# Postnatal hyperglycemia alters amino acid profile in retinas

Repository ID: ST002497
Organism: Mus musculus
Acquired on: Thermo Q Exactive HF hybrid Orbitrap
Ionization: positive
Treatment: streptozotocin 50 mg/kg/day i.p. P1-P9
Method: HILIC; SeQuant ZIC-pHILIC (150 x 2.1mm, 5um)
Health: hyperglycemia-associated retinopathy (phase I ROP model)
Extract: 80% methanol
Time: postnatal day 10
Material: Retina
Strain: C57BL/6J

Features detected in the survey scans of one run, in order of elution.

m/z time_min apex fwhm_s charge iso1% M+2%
199.1803 0.17 5.8e5 15 1 9 -
171.1490 0.20 1.2e6 22 1 6 -
144.9821 0.27 2.1e6 155 1 3 46
114.0917 0.27 4.6e5 137 - - -
128.9536 0.48 1.1e6 128 - - -
102.1282 2.20 5.4e5 160 - - -
234.0770 2.27 1.0e6 98 1 5 3
836.5440 2.38 8.5e5 14 1 53 12
904.5913 2.38 6.0e5 12 1 46 19
566.5509 2.40 6.4e5 12 1 33 8
834.6008 2.49 5.4e6 17 1 50 14
810.6010 2.49 3.4e6 19 1 46 13
788.6169 2.49 3.0e6 20 1 50 12
792.5542 2.49 1.9e6 22 1 50 -
786.6013 2.49 1.7e6 20 1 52 -
764.5228 2.49 1.0e6 22 1 48 12
878.5697 2.49 9.7e5 16 1 54 17
768.5543 2.49 6.5e5 22 1 47 11
832.5856 2.49 6.3e5 19 1 59 -
748.5281 2.49 5.8e5 22 1 47 -
760.5852 2.51 1.6e7 20 1 43 12
734.5696 2.51 1.6e7 22 1 43 10
806.5696 2.51 6.4e6 19 1 47 19
732.5542 2.51 6.4e6 21 1 41 -
706.5385 2.51 5.4e6 21 1 40 10
371.3152 2.51 4.7e6 15 1 22 2
388.3417 2.51 4.3e6 15 1 20 2
782.5697 2.51 3.4e6 19 1 47 21
758.5699 2.51 2.9e6 19 1 44 -
730.5391 2.51 5.3e5 21 1 42 -
704.5230 2.51 4.8e5 20 1 46 -
678.5073 2.51 4.3e5 18 1 43 9
338.3414 2.57 6.7e5 21 1 22 -
393.2856 2.62 3.9e6 16 1 19 3
376.2592 2.62 8.5e5 16 1 21 -
328.3208 2.65 1.7e7 20 1 21 2
174.1277 2.65 1.8e6 23 1 10 -
307.1901 2.65 4.4e5 16 1 19 -
300.2896 2.67 5.5e6 16 1 17 2
307.2166 2.67 9.4e5 16 1 23 -
259.1902 2.67 6.7e5 15 1 17 -
279.2317 2.67 4.5e5 15 1 19 -
404.2065 2.69 2.6e7 16 1 23 2
387.1798 2.69 1.6e7 16 1 22 2
267.1225 2.69 1.2e6 14 1 14 -
311.1850 2.72 7.2e5 13 1 19 -
243.1828 2.75 1.3e6 18 2 28 -
105.0703 2.75 8.6e5 16 1 6 -
236.1127 2.75 5.0e5 13 - - -
442.3372 2.75 4.6e5 16 1 31 -
215.1576 2.78 2.7e6 13 1 9 4
316.2116 2.78 2.1e6 15 1 14 -
384.2954 2.78 7.0e5 13 1 19 -
206.0667 2.78 5.3e5 13 1 10 -
116.0532 2.78 5.1e5 12 - - -
194.1400 2.78 4.5e5 12 - - -
300.1592 2.81 6.2e6 15 1 17 2
241.1730 2.84 1.5e7 15 1 13 4
309.2268 2.84 5.6e5 11 1 14 -
326.2533 2.84 5.4e5 11 1 18 -
199.1803 2.86 4.3e6 13 1 10 -
229.1986 2.86 1.2e6 8 1 12 -
229.0755 2.86 1.0e6 10 1 16 -
331.2046 2.86 7.6e5 13 1 16 -
267.1853 2.86 6.7e5 18 - - -
283.1583 2.86 4.8e5 13 1 14 -
229.1367 2.89 1.7e8 14 1 12 5
88.0763 2.89 4.4e6 14 1 3 -
88.0221 2.89 8.7e5 14 - - -
230.1343 2.89 6.7e5 13 - - -
496.3397 2.89 5.8e5 18 1 24 -
358.9795 2.89 4.6e5 31 - - -
187.1262 2.92 3.9e7 12 1 9 4
225.1960 2.92 2.8e7 15 1 11 1
220.0460 2.92 1.6e6 11 1 8 7
238.0319 2.92 1.3e6 9 1 13 28
130.0322 2.92 9.7e5 15 - - -
178.0354 2.92 9.6e5 10 - - -
230.1371 2.92 7.1e5 14 - - -
251.1849 2.94 1.3e6 9 1 15 -
238.1672 2.94 1.1e6 10 1 16 38
179.0621 2.94 1.1e6 13 1 15 36
220.0886 2.94 5.7e5 13 - - -
238.0991 2.97 1.8e8 15 1 14 33
207.0570 2.97 2.4e6 15 1 11 30
125.0154 2.97 2.0e6 13 1 7 27
230.0844 2.97 1.4e6 12 1 10 -
229.2001 2.97 9.4e5 13 - - -
251.9808 2.97 6.6e5 38 - - -
437.3484 2.97 4.9e5 12 1 34 -
238.1648 2.99 1.3e6 16 1 14 32
166.0417 2.99 5.1e5 15 1 7 31
213.1595 3.02 7.3e7 13 1 11 -
171.1490 3.02 3.1e7 11 1 9 -
238.0338 3.02 1.3e6 10 - - -
217.1004 3.04 6.6e5 11 1 11 -
359.9875 3.04 5.9e5 31 - - -
208.1331 3.06 5.4e5 9 1 12 -
173.1106 3.08 4.3e6 11 1 6 3
175.0899 3.08 1.6e6 9 1 6 -
244.1903 3.08 5.0e5 9 1 17 -
221.0742 3.11 1.6e6 12 1 10 5
224.0836 3.11 6.6e5 13 1 15 31
344.2792 3.11 6.1e5 15 1 23 -
193.1434 3.13 1.0e6 9 1 8 -
214.0896 3.13 6.6e5 9 1 7 -
195.1239 3.15 1.4e6 8 1 9 4
201.1232 3.17 9.1e5 8 1 8 -
180.1018 3.17 7.8e5 8 1 7 -
190.0895 3.17 5.1e5 8 1 7 -
157.1335 3.21 4.2e6 9 1 7 -
156.1382 3.21 4.1e6 9 1 8 7
159.1127 3.24 2.0e6 9 1 5 -
300.2014 3.24 6.5e5 7 1 11 -
161.0742 3.26 4.7e6 8 1 5 3
194.1175 3.26 1.9e6 10 - - -
187.1440 3.26 1.8e6 11 1 6 -
265.1642 3.26 6.8e5 7 1 11 7
176.0739 3.29 6.0e6 6 1 6 3
302.1959 3.29 2.2e6 6 1 14 -
192.1594 3.29 1.6e6 8 1 7 -
239.1485 3.29 1.1e6 6 1 8 -
251.1388 3.29 1.1e6 7 1 10 -
256.1752 3.29 9.5e5 6 - - -
288.2166 3.29 6.1e5 7 1 13 -
360.2740 3.29 4.7e5 7 1 19 -
239.1388 3.31 8.4e5 7 1 9 -
332.2428 3.31 7.0e5 7 1 14 -
208.0967 3.31 4.9e5 7 - - -
104.0710 3.36 1.2e6 69 - - -
171.1127 3.36 9.7e5 74 - - -
195.1226 3.36 6.1e5 21 - - -
117.1025 3.38 1.6e6 17 1 4 -
114.0917 3.45 1.4e6 19 1 4 -
128.9536 3.45 9.6e5 63 - - -
138.0914 3.45 7.6e5 31 1 5 -
143.1179 3.47 1.1e7 16 1 7 -
145.0970 3.47 1.9e6 17 1 5 -
162.0582 3.60 2.2e6 39 1 4 3
221.1105 3.83 6.9e6 27 1 13 4
144.9821 4.08 4.5e6 26 1 4 45
136.0618 4.08 4.4e5 28 - - -
298.0965 4.10 6.4e6 30 1 11 4
192.0687 4.10 6.7e5 32 - - -
100.0762 4.19 4.9e5 43 1 4 -
131.0815 4.22 9.3e6 19 1 5 -
88.0763 4.22 2.1e6 19 1 3 3
159.1126 4.28 2.9e6 24 - - -
89.0715 4.28 2.8e6 18 1 2 -
123.0804 4.30 1.9e6 8 - - -
79.0219 4.34 9.1e5 18 - - -
123.0797 4.37 3.3e6 8 - - -
125.0594 4.37 6.4e5 21 - - -
123.0301 4.39 3.5e6 7 1 7 -
124.0525 4.41 2.4e6 21 1 6 -
119.0607 4.41 8.5e5 20 1 7 -
123.0553 4.43 3.4e8 21 1 7 -
164.0817 4.43 1.5e6 20 1 7 -
80.0501 4.43 5.2e5 12 1 8 -
123.0801 4.48 3.8e6 13 1 6 -
123.0311 4.48 3.5e6 8 1 6 -
123.1295 4.48 6.9e5 9 - - -
122.9806 4.48 6.5e5 5 - - -
80.0501 4.50 4.8e5 8 1 9 -
123.0312 4.65 9.8e5 6 - - -
123.0805 4.65 9.0e5 9 - - -
92.0375 4.65 4.4e5 389 - - -
153.0657 4.69 3.7e6 24 1 6 1
148.0425 4.74 5.0e6 25 - - -
152.0497 4.76 1.2e6 23 1 2 3
250.0931 4.80 1.0e6 21 1 9 -
246.1697 4.83 5.6e6 40 - - -
202.1799 4.98 2.2e6 30 1 9 -
247.1731 4.98 7.1e5 39 1 4 -
226.0531 5.12 4.8e5 24 1 9 4
146.0270 5.21 5.2e5 25 1 4 3
104.0710 5.38 1.1e6 61 1 3 -
232.1541 5.61 2.2e7 25 1 11 1
268.1800 5.65 8.6e5 10 - - -
268.0239 5.78 2.9e6 20 1 12 -
479.1917 5.78 1.7e6 26 1 16 4
269.1020 5.80 4.8e6 26 1 8 6
272.0963 5.80 7.1e5 22 2 22 -
268.1034 5.83 4.0e8 26 1 11 1
290.0855 5.83 1.5e6 21 1 12 -
268.1830 5.87 2.8e6 25 1 9 -
268.1801 5.89 1.4e6 6 1 22 -
294.0999 5.91 4.4e5 31 1 13 -
276.1801 5.95 1.8e6 24 - - -
171.1491 5.95 5.7e5 45 - - -
191.0483 5.97 6.4e5 24 1 6 -
372.0774 5.97 5.2e5 38 1 10 -
136.0229 5.97 4.5e5 18 - - -
134.0270 5.99 1.2e7 20 - - -
88.0221 5.99 2.0e6 20 1 4 5
138.0341 6.02 2.6e6 18 - - -
150.1124 6.08 5.4e5 14 - - -
136.0617 6.16 3.9e7 39 1 6 -
220.1177 6.16 3.5e7 20 1 9 1
202.1072 6.16 4.9e5 20 1 11 -
137.0588 6.18 6.4e5 18 1 6 -
242.0997 6.20 3.5e6 23 1 8 -
223.9495 6.20 7.0e5 27 1 5 38
128.9536 6.23 6.2e5 23 - - -
146.0811 6.40 4.8e5 19 1 4 -
166.0723 6.42 4.0e6 18 1 4 -
114.0664 6.49 3.6e7 17 1 5 -
218.1384 6.52 1.1e7 21 1 10 -
104.0710 6.54 1.6e6 46 - - -
132.0656 6.54 1.2e6 34 - - -
234.0768 6.56 3.9e6 19 1 6 3
114.0560 6.56 4.7e5 6 - - -
95.0609 6.61 1.3e6 18 1 3 -
180.0323 6.61 5.1e5 15 1 4 7
267.0583 6.64 4.7e5 15 1 10 -
141.0657 6.67 1.2e7 18 1 6 -
241.1543 6.67 5.2e6 21 1 11 1
113.0349 6.67 2.0e6 17 1 3 1
115.0869 6.67 1.1e6 11 1 5 -
171.1126 6.67 1.1e6 89 - - -
245.0765 6.67 1.0e6 17 1 11 -
212.0948 6.69 1.2e7 32 1 6 3
114.0554 6.69 8.2e5 17 - - -
166.0860 6.79 1.1e8 19 1 10 -
120.0809 6.79 2.9e7 19 1 8 -
129.1047 6.79 5.1e6 19 - - -
103.0546 6.79 2.3e6 17 1 7 -
229.1544 6.79 2.1e6 21 1 11 -
276.1801 6.79 4.5e5 21 1 16 -
176.1132 6.82 2.3e7 19 - - -
137.0740 6.82 1.8e6 9 - - -
175.1100 6.82 1.5e6 17 - - -
118.0654 6.82 5.4e5 19 1 10 -
302.1243 6.84 1.8e7 14 1 15 1
166.0475 6.84 1.0e6 17 1 9 -
160.0310 6.84 7.6e5 29 - - -
144.0808 6.84 4.3e5 19 - - -
312.1515 6.87 3.6e6 15 1 6 -
166.1255 6.87 6.1e5 4 - - -
159.0275 6.91 1.8e7 31 - - -
137.0456 6.93 2.7e8 21 1 6 -
295.0658 6.93 1.3e7 20 1 10 -
138.0428 6.93 3.9e6 15 1 4 -
175.0015 6.93 1.5e6 26 1 5 5
200.0540 6.93 1.2e6 29 - - -
154.0722 6.98 1.0e6 20 - - -
178.0721 6.98 8.8e5 20 1 9 -
273.0838 7.00 5.2e6 16 1 10 -
137.0749 7.02 2.5e6 9 1 5 -
240.1087 7.02 8.1e5 22 1 10 -
182.1035 7.04 6.9e5 22 1 7 -
137.0168 7.06 2.2e6 19 - - -
181.0094 7.06 5.3e5 16 1 8 -
364.1359 7.06 4.8e5 11 1 14 -
137.0171 7.12 1.2e6 7 - - -
112.0509 7.14 2.6e6 18 1 3 -
228.0975 7.14 1.3e6 16 1 8 -
268.1036 7.18 5.5e6 5 1 9 -
136.0621 7.18 6.4e5 5 - - -
123.0555 7.18 5.9e5 5 - - -
268.1399 7.20 1.0e6 12 1 11 -
262.1645 7.23 5.0e6 18 1 12 1
132.1019 7.38 3.7e7 21 1 7 -
121.0722 7.38 1.7e7 14 1 0 -
102.0666 7.38 3.6e6 17 - - -
186.0872 7.38 4.9e5 17 - - -
219.0973 7.45 1.2e6 17 1 8 -
204.1739 7.45 6.1e5 10 - - -
138.0428 7.47 6.7e5 6 - - -
204.0698 7.55 2.8e6 16 1 7 -
85.0290 7.57 2.3e6 17 1 4 -
538.1729 7.57 8.4e5 19 - - -
162.1127 7.57 4.8e5 5 - - -
204.1227 7.59 3.6e8 18 1 10 1
138.0428 7.59 1.5e6 16 1 5 -
137.0739 7.59 1.0e6 23 - - -
144.1019 7.59 5.7e5 27 - - -
269.1664 7.62 5.8e5 10 1 12 -
130.0500 7.65 7.5e6 17 1 3 -
204.1760 7.65 3.0e6 12 1 9 -
123.0555 7.65 6.9e5 16 1 6 -
137.0457 7.67 1.3e8 18 1 5 -
269.0875 7.67 7.9e7 18 1 11 1
162.0759 7.67 7.3e7 15 1 6 -
239.1057 7.67 8.9e6 14 1 8 4
141.0657 7.67 5.0e6 15 1 5 -
537.1689 7.67 4.5e6 19 - - -
430.1566 7.67 4.3e6 14 1 15 2
116.0709 7.67 2.7e6 14 1 4 -
84.0450 7.67 2.7e6 16 1 4 -
145.0495 7.67 1.5e6 15 1 9 -
205.1203 7.67 9.7e5 6 - - -
270.0850 7.67 8.6e5 18 - - -
529.1689 7.67 6.1e5 15 1 19 -
507.1868 7.67 5.3e5 14 1 19 -
171.0763 7.67 5.2e5 15 - - -
314.1454 7.69 6.0e5 24 1 18 -
118.0631 7.71 2.2e6 6 - - -
118.1089 7.71 7.2e5 8 - - -
112.0509 7.73 6.2e5 16 - - -
559.1508 7.76 6.3e6 26 1 20 4
118.0646 7.76 9.7e5 8 - - -
118.1094 7.78 4.6e6 11 1 7 -
400.1824 7.78 1.5e6 16 1 16 -
407.1996 7.78 6.8e5 16 1 12 -
332.0961 7.80 6.9e5 37 1 15 -
89.0796 7.80 5.5e5 7 - - -
139.1189 7.83 1.8e7 18 - - -
291.0695 7.83 1.1e7 20 1 9 1
86.0970 7.83 7.5e6 16 1 4 3
133.1053 7.83 1.9e6 16 1 6 -
118.0864 7.86 4.3e8 18 1 6 -
88.0763 7.86 1.6e7 16 1 3 -
92.1108 7.86 4.8e6 18 - - -
189.0867 7.86 4.5e6 15 1 5 -
119.0834 7.86 1.3e6 18 1 6 -
235.1649 7.86 1.1e6 12 1 12 -
307.0435 7.88 9.9e5 22 1 12 8
473.1779 7.88 5.0e5 17 - - -
118.1093 7.91 5.0e6 12 1 3 -
118.0162 7.91 7.2e5 7 - - -
248.1489 7.96 1.1e7 18 1 9 1
150.0247 8.03 7.5e5 10 1 5 4
150.0907 8.03 7.4e5 12 1 5 -
164.0916 8.03 7.4e5 15 1 8 -
148.0604 8.03 5.0e5 17 1 7 -
150.0582 8.09 8.3e7 16 1 5 5
133.0318 8.09 1.2e7 16 1 4 3
139.0501 8.09 9.4e6 16 1 4 -
104.0533 8.09 3.2e6 16 1 3 4
205.0969 8.11 4.8e7 16 1 12 -
156.0719 8.11 3.0e7 16 1 0 4
188.0704 8.11 2.0e7 16 1 11 -
212.0948 8.11 1.1e7 91 - - -
227.0788 8.11 3.7e6 16 1 10 -
138.0486 8.11 3.7e6 14 - - -
409.1867 8.11 1.2e6 13 1 21 3
155.0687 8.11 1.1e6 14 - - -
109.0637 8.11 1.1e6 14 - - -
102.0555 8.11 5.9e5 16 1 6 -
159.0916 8.11 5.9e5 16 1 8 -
151.0578 8.11 4.6e5 14 - - -
146.0601 8.13 8.6e5 14 1 9 -
150.0252 8.16 7.3e5 8 - - -
249.0607 8.18 6.8e5 22 1 12 -
174.1488 8.18 5.0e5 22 1 9 -
234.0768 8.20 1.4e6 34 1 6 -
138.0549 8.27 3.5e6 18 1 5 -
148.0968 8.27 7.8e5 14 1 5 -
157.0607 8.29 5.0e6 15 1 5 1
245.1605 8.36 3.6e6 18 1 8 -
166.0862 8.36 4.5e5 17 1 6 -
244.0926 8.38 1.2e7 18 1 9 -
112.0509 8.38 9.1e6 18 1 4 -
266.0743 8.38 4.4e6 17 1 8 1
487.1782 8.38 3.1e6 12 1 16 3
144.9821 8.38 2.1e6 65 - - -
146.9803 8.38 9.4e5 60 - - -
509.1603 8.38 5.3e5 12 1 17 3
187.1076 8.47 1.6e6 17 1 6 -
119.0164 8.47 1.1e6 14 1 3 3
132.1020 8.50 1.6e6 18 1 4 -
417.1239 8.50 5.1e5 14 1 12 -
395.1420 8.52 1.2e6 12 1 12 -
175.0712 8.59 4.5e5 14 1 7 -
153.0598 8.61 2.6e6 20 1 2 -
175.0419 8.61 5.8e5 19 - - -
127.0503 8.64 7.8e6 15 1 4 -
303.1058 8.64 8.8e5 13 1 10 -
152.0907 8.64 4.5e5 10 1 6 -
152.0565 8.68 4.7e7 20 - - -
174.0385 8.70 1.2e7 22 - - -
325.0877 8.70 3.3e6 18 1 8 -
153.0537 8.70 7.7e5 18 - - -
104.0710 8.73 2.1e7 16 1 0 -
105.0744 8.73 9.9e5 14 1 6 -
190.0124 8.73 9.4e5 23 - - -
152.0223 8.77 4.6e5 21 - - -
229.1180 8.82 4.6e5 24 1 10 -
130.0863 8.84 1.4e7 15 1 6 -
84.0814 8.84 8.2e5 14 1 5 -
166.0722 8.86 8.0e5 15 1 6 -
457.1301 8.86 5.5e5 11 1 15 -
118.1094 8.89 4.3e5 5 - - -
213.0981 8.91 6.3e5 29 - - -
170.0922 8.93 4.0e6 15 1 5 -
322.0544 8.93 7.7e5 27 - - -
118.0864 8.95 5.1e7 15 1 0 -
124.1001 8.95 1.5e7 14 - - -
72.0815 8.95 7.2e6 14 1 4 -
119.0897 8.95 3.0e6 14 1 2 -
77.0919 8.95 1.8e6 14 - - -
123.0969 8.95 4.9e5 12 - - -
306.0805 8.98 8.5e6 28 1 10 -
116.0933 8.98 5.6e5 5 - - -
284.0985 9.00 2.4e7 18 1 10 -
116.0480 9.00 8.6e5 4 - - -
118.1092 9.00 5.7e5 5 1 6 -
118.0630 9.00 5.3e5 14 - - -
70.0658 9.02 4.3e6 6 - - -
